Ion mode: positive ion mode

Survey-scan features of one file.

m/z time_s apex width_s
579.567 996 4.7e1 12
656.606 996 4.1e1 3
633.616 996 3.9e1 4
657.598 996 3.4e1 3
385.296 996 3.1e1 3
487.379 996 2.7e1 10
546.501 996 2.7e1 7
509.490 996 2.3e1 4
762.748 996 2.0e1 5
440.370 996 1.8e1 4
129.992 996 1.5e1 8
690.686 997 4.8e1 6
565.550 997 4.7e1 6
591.582 997 4.2e1 5
490.427 997 1.6e1 3
664.682 998 5.3e1 3
750.532 998 2.4e1 4
513.524 998 1.9e1 3
526.437 998 1.8e1 5
139.991 998 1.5e1 6
770.669 998 1.0e1 4
644.603 998 5.3e1 3
619.591 998 4.9e1 8
614.554 998 4.8e1 9
581.584 998 4.7e1 3
700.675 998 3.0e1 3
561.528 998 2.8e1 5
626.663 998 2.6e1 4
928.256 998 1.3e1 4
568.576 999 6.1e1 8
563.528 999 4.0e1 3
313.241 999 3.3e1 10
484.405 999 2.3e1 7
441.350 999 2.2e1 5
102.092 999 2.1e1 3
758.702 999 1.3e1 5
105.957 999 1.1e1 4
633.623 999 4.6e1 4
623.631 999 4.1e1 6
685.616 999 2.1e1 6
473.343 999 2.0e1 6
609.619 1000 5.1e1 4
520.487 1000 3.3e1 9
102.130 1000 3.2e1 9
523.498 1000 2.9e1 5
532.494 1000 2.3e1 4
510.497 1000 3.8e1 9
494.477 1000 2.5e1 5
639.655 1001 3.5e1 5
401.303 1001 3.2e1 5
714.689 1001 2.7e1 4
506.475 1001 2.3e1 8
273.169 1001 2.2e1 8
380.336 1001 1.8e1 5
512.407 1001 1.3e1 6
534.499 1001 3.3e1 6
593.588 1002 5.1e1 9
784.603 1002 3.2e1 3
569.582 1002 2.0e1 5
528.549 1002 1.3e1 6
566.564 1002 5.9e1 4
651.650 1002 4.3e1 7
667.610 1002 3.1e1 3
561.528 1002 2.9e1 5
519.467 1002 2.7e1 7
717.695 1002 2.5e1 6
554.562 1003 5.6e1 4
692.696 1003 4.5e1 4
545.481 1003 3.0e1 6
518.478 1003 1.8e1 4
708.513 1003 1.5e1 5
616.572 1003 6.1e1 4
357.268 1003 3.6e1 6
517.451 1003 2.1e1 9
102.133 1003 2.0e1 4
688.662 1004 5.5e1 4
595.604 1004 5.2e1 11
537.519 1004 3.9e1 10
627.544 1004 3.8e1 5
573.502 1004 3.4e1 4
532.481 1004 2.9e1 7
711.671 1004 2.7e1 7
525.515 1004 2.7e1 4
514.537 1004 2.5e1 6
102.087 1004 1.9e1 4
541.563 1004 1.9e1 6
408.375 1004 1.7e1 5
339.346 1004 1.4e1 7
139.992 1004 1.3e1 5
658.617 1004 5.9e1 13
554.571 1004 4.9e1 5
601.554 1004 3.6e1 6
546.505 1004 3.2e1 5
710.673 1004 2.5e1 4
703.692 1004 2.5e1 4
751.546 1004 2.2e1 5
717.570 1004 1.4e1 3
536.518 1005 4.6e1 5
617.563 1005 4.3e1 6
599.526 1005 3.7e1 4
701.664 1005 3.3e1 3
598.520 1005 2.8e1 6
313.238 1005 2.8e1 3
445.329 1005 2.6e1 4
468.451 1005 1.9e1 4
543.567 1005 1.3e1 5
497.487 1005 1.3e1 6
617.579 1005 4.5e1 6
651.654 1005 4.2e1 6
509.489 1005 2.5e1 4
129.990 1005 1.6e1 6
538.526 1006 5.4e1 3
565.546 1006 4.2e1 4
558.499 1006 3.0e1 5
675.672 1006 2.9e1 4
521.475 1006 2.8e1 8
484.379 1006 2.1e1 5
124.087 1006 1.7e1 6
490.443 1006 1.0e1 4
414.282 1006 5.6e1 2
600.547 1006 4.1e1 8
338.345 1006 3.9e1 4
436.343 1006 3.9e1 4
547.492 1006 3.7e1 7
146.985 1006 3.3e1 12
742.709 1006 2.5e1 7
489.349 1006 2.2e1 7
492.467 1006 1.6e1 6
335.282 1006 1.5e1 9
690.686 1007 5.5e1 7
663.655 1007 5.2e1 10
628.572 1007 4.5e1 8
645.605 1007 4.1e1 6
716.692 1007 3.3e1 10
722.687 1007 3.2e1 5
683.611 1007 2.9e1 3
424.365 1007 2.0e1 11
136.022 1007 1.4e1 5
170.099 1007 1.3e1 4
678.678 1007 6.2e1 5
674.657 1007 5.6e1 7
670.623 1007 4.3e1 5
656.609 1007 3.8e1 10
695.640 1007 2.3e1 5
738.695 1007 1.7e1 3
407.334 1007 1.7e1 4
628.585 1008 4.7e1 6
706.695 1008 3.8e1 5
659.620 1008 3.5e1 4
559.494 1008 3.1e1 4
764.540 1008 1.9e1 4
635.631 1008 5.3e1 10
666.689 1008 4.7e1 8
589.548 1008 3.9e1 19
512.523 1008 3.8e1 15
217.111 1008 2.3e1 6
574.525 1009 4.6e1 5
682.641 1009 3.6e1 5
537.511 1009 3.0e1 4
261.139 1009 1.9e1 4
705.527 1009 1.9e1 4
542.456 1009 1.6e1 4
446.331 1009 1.2e1 6
524.516 1009 5.4e1 6
664.669 1009 5.4e1 11
649.646 1009 5.4e1 11
631.595 1009 5.3e1 6
406.338 1009 4.0e1 16
613.539 1009 3.4e1 4
520.492 1009 2.8e1 3
102.088 1009 2.2e1 5
112.017 1009 9.1e0 4
619.591 1010 5.5e1 8
414.274 1010 5.1e1 4
540.549 1010 4.8e1 7
688.654 1010 4.7e1 3
535.509 1010 3.8e1 5
575.536 1010 3.1e1 5
765.539 1010 1.3e1 4
124.088 1010 1.1e1 11
474.373 1010 1.1e1 2
642.597 1010 3.9e1 5
533.484 1010 3.1e1 6
653.681 1010 2.3e1 5
517.440 1010 2.2e1 13
487.372 1010 2.2e1 8
530.465 1010 1.7e1 6
451.397 1010 1.3e1 5
536.173 1011 5.6e1 3
602.559 1011 5.6e1 5
537.524 1011 4.1e1 4
539.521 1011 3.1e1 6
498.503 1011 2.7e1 3
544.486 1011 2.6e1 5
714.706 1011 2.5e1 4
250.182 1011 1.7e1 7
591.563 1011 6.0e1 19
595.605 1011 5.1e1 5
577.544 1011 4.6e1 4
657.612 1011 3.8e1 6
